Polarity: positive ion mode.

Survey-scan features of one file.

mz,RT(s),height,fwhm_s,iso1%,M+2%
239.967,45,1.2e2,5,-,-
686.818,45,1.2e2,5,70,84
672.832,45,1.2e2,6,-,-
399.905,45,1.1e2,5,-,-
702.794,45,1.1e2,5,-,-
151.036,45,1.0e2,6,-,-
110.266,45,8.6e1,4,-,-
542.875,45,8.3e1,6,-,-
416.883,45,7.2e1,4,-,-
630.823,45,6.4e1,4,-,-
576.828,45,5.3e1,7,-,-
110.312,45,5.1e1,4,-,-
402.904,45,4.7e1,5,-,-
229.005,45,4.1e1,5,-,-
607.824,45,3.5e1,6,-,-
665.812,45,3.3e1,4,-,-
182.961,46,6.1e2,6,-,-
214.916,46,6.0e2,7,-,-
640.880,46,3.2e2,5,-,-
111.011,46,2.9e2,7,-,-
200.939,46,2.0e2,5,-,-
183.963,46,2.0e2,6,-,-
199.942,46,2.0e2,6,-,-
200.975,46,1.9e2,5,-,-
128.021,46,1.4e2,9,-,-
384.927,46,1.3e2,5,-,-
655.859,46,1.3e2,5,-,-
658.837,46,1.1e2,6,-,-
541.878,46,8.4e1,5,-,-
201.974,46,8.3e1,4,-,-
202.970,46,7.6e1,5,-,-
216.950,46,7.5e1,5,-,-
524.889,46,6.6e1,5,-,-
704.788,46,6.3e1,5,-,-
606.823,46,3.5e1,6,-,-
860.750,46,3.3e1,7,-,-
818.756,47,4.9e1,6,-,-
842.751,48,5.7e1,7,-,-
798.765,48,4.4e1,7,-,-
381.079,49,2.2e2,3,-,-
147.074,50,3.5e2,3,-,-
279.047,50,2.0e2,3,-,-
104.104,51,4.2e2,5,-,-
219.026,51,1.9e2,7,-,-
265.026,51,4.5e1,6,-,-
203.051,52,4.8e2,5,-,-
446.100,52,1.6e2,4,-,-
497.050,52,6.0e1,6,-,-
455.116,53,2.1e2,4,-,-
282.013,53,8.2e1,4,-,-
116.069,55,3.7e2,3,-,-
543.129,55,1.1e2,4,-,-
323.075,55,7.7e1,4,-,-
499.113,56,8.7e2,3,32,22
365.102,56,8.3e2,4,-,-
515.090,56,4.8e2,4,-,-
382.081,56,1.5e2,4,-,-
127.039,56,1.0e2,7,-,-
145.048,56,8.4e1,9,-,-
147.077,56,4.7e1,9,-,-
337.062,57,2.5e2,4,-,-
425.042,57,1.9e2,7,-,-
157.011,57,1.8e2,7,-,-
487.065,57,1.5e2,4,-,-
130.088,57,6.1e1,3,-,-
177.020,57,5.7e1,7,-,-
306.995,58,6.1e2,6,-,-
292.021,58,2.0e2,7,-,-
118.086,58,1.8e2,5,-,-
130.996,58,1.3e2,15,-,-
172.977,58,1.2e2,11,-,-
154.000,58,1.1e2,14,-,-
273.008,58,8.0e1,9,-,-
110.008,58,7.9e1,8,-,-
308.004,58,7.6e1,5,-,-
442.018,58,5.5e1,5,-,-
123.008,58,5.3e1,9,-,-
627.956,58,5.1e1,9,-,-
152.022,58,4.3e1,6,-,-
105.001,58,3.6e1,6,-,-
229.022,58,3.3e1,12,-,-
203.005,59,5.7e1,23,-,-
570.898,59,4.4e1,13,-,-
371.011,60,9.6e1,15,-,-
568.898,60,6.5e1,13,-,-
139.999,61,4.1e1,9,-,-
565.896,62,4.7e1,6,-,-
533.067,63,1.8e2,7,-,-
187.981,63,4.0e1,13,-,-
586.865,63,3.1e1,10,-,-
169.975,64,3.2e1,17,-,-
322.970,66,8.0e1,12,-,-
229.954,66,5.6e1,17,-,-
552.912,66,3.4e1,9,-,-
277.973,67,1.4e2,16,-,-
321.963,67,1.0e2,13,-,-
565.903,67,4.6e1,8,-,-
458.987,67,4.4e1,15,-,-
248.967,67,3.2e1,13,-,-
583.879,67,3.2e1,8,-,-
324.967,68,8.0e2,13,12,46
317.966,68,8.7e1,13,29,23
328.963,68,7.3e1,9,-,-
566.897,68,4.9e1,13,-,-
562.905,68,4.0e1,16,-,-
273.010,68,3.9e1,7,-,-
277.970,69,1.5e2,9,-,-
231.976,70,1.5e2,15,-,-
203.002,71,4.9e1,17,-,-
236.954,72,7.1e1,22,-,-
110.009,77,7.9e1,13,-,-
118.086,78,1.5e2,5,-,-
297.083,80,3.0e1,33,-,-
142.992,83,3.3e1,20,-,-
115.963,84,4.4e1,8,-,-
150.058,85,3.2e1,9,-,-
157.976,86,1.2e2,6,-,-
173.963,87,3.2e1,4,-,-
382.977,89,4.6e1,11,-,-
440.981,91,1.8e2,6,16,41
289.981,91,1.4e2,9,-,-
129.018,91,8.8e1,8,-,-
437.973,91,7.1e1,7,-,-
139.002,91,5.9e1,7,-,-
291.973,92,6.6e1,15,-,-
294.958,92,4.7e1,6,-,-
139.991,92,3.3e1,8,-,-
184.986,94,7.5e1,40,-,-
140.996,94,5.7e1,30,-,-
145.955,95,8.5e1,135,-,-
254.990,100,2.9e2,11,15,-
306.959,100,6.0e1,11,-,-
169.974,100,3.4e1,8,-,-
213.963,101,2.9e2,12,11,57
256.977,101,2.1e2,6,-,-
256.979,102,2.0e2,12,-,-
326.967,102,1.3e2,11,17,-
228.967,102,7.1e1,11,-,-
231.973,102,5.6e1,8,-,-
130.049,103,6.7e1,10,-,-
411.039,107,5.8e1,8,-,-
341.033,107,4.2e1,5,-,-
332.133,108,1.6e2,3,-,-
143.959,109,1.7e2,134,-,-
142.990,110,3.1e1,29,-,-
182.081,112,1.8e2,4,-,-
101.023,112,1.4e2,4,-,-
171.990,112,1.2e2,4,-,-
254.984,112,4.9e1,4,-,-
254.993,117,3.1e1,11,-,-
132.098,121,6.2e2,9,-,-
133.106,121,8.8e1,5,-,-
141.958,124,3.9e1,11,-,-
101.965,125,5.2e1,56,-,-
213.967,127,3.1e1,14,-,-
140.995,129,6.1e1,32,-,-
221.091,131,3.9e1,5,-,-
138.980,131,3.5e1,14,-,-
396.019,133,5.6e1,3,-,-
144.066,134,6.3e1,4,-,-
171.990,134,5.2e1,5,-,-
158.959,134,4.6e1,7,-,-
146.060,139,2.2e2,4,-,-
186.968,139,6.6e1,12,-,-
140.992,139,5.6e1,5,-,-
308.110,139,5.3e1,5,-,-
139.988,139,3.3e1,17,-,-
226.067,142,7.9e2,5,23,-
209.044,143,2.5e2,4,-,-
164.073,144,3.2e1,3,-,-
355.054,147,3.4e1,5,-,-
524.221,149,5.7e1,5,-,-
120.078,152,5.6e2,4,-,-
241.052,152,1.8e2,4,-,-
131.050,152,3.8e1,4,-,-
166.084,153,4.6e2,5,-,-
178.051,153,2.0e2,3,-,-
384.116,157,3.0e2,3,-,-
410.063,158,6.1e1,4,-,-
186.957,159,5.3e1,14,-,-
154.967,159,3.1e1,31,-,-
220.117,160,1.1e2,3,-,-
138.978,163,3.8e1,12,-,-
141.960,167,4.4e1,33,-,-
186.968,168,5.7e1,9,-,-
140.996,174,6.0e1,14,-,-
130.064,177,4.3e2,5,-,-
162.054,179,5.9e1,4,-,-
298.095,181,4.7e1,6,-,-
140.993,182,6.1e1,95,-,-
425.048,190,1.0e2,6,-,-
154.025,190,5.4e1,5,-,-
139.988,190,5.1e1,26,-,-
423.035,190,3.6e1,4,-,-
205.094,191,7.3e2,3,-,-
189.075,191,1.7e2,3,-,-
339.987,191,7.0e1,6,-,-
146.060,191,4.1e1,5,-,-
188.067,192,6.3e2,4,-,-
141.957,194,3.5e1,17,-,-
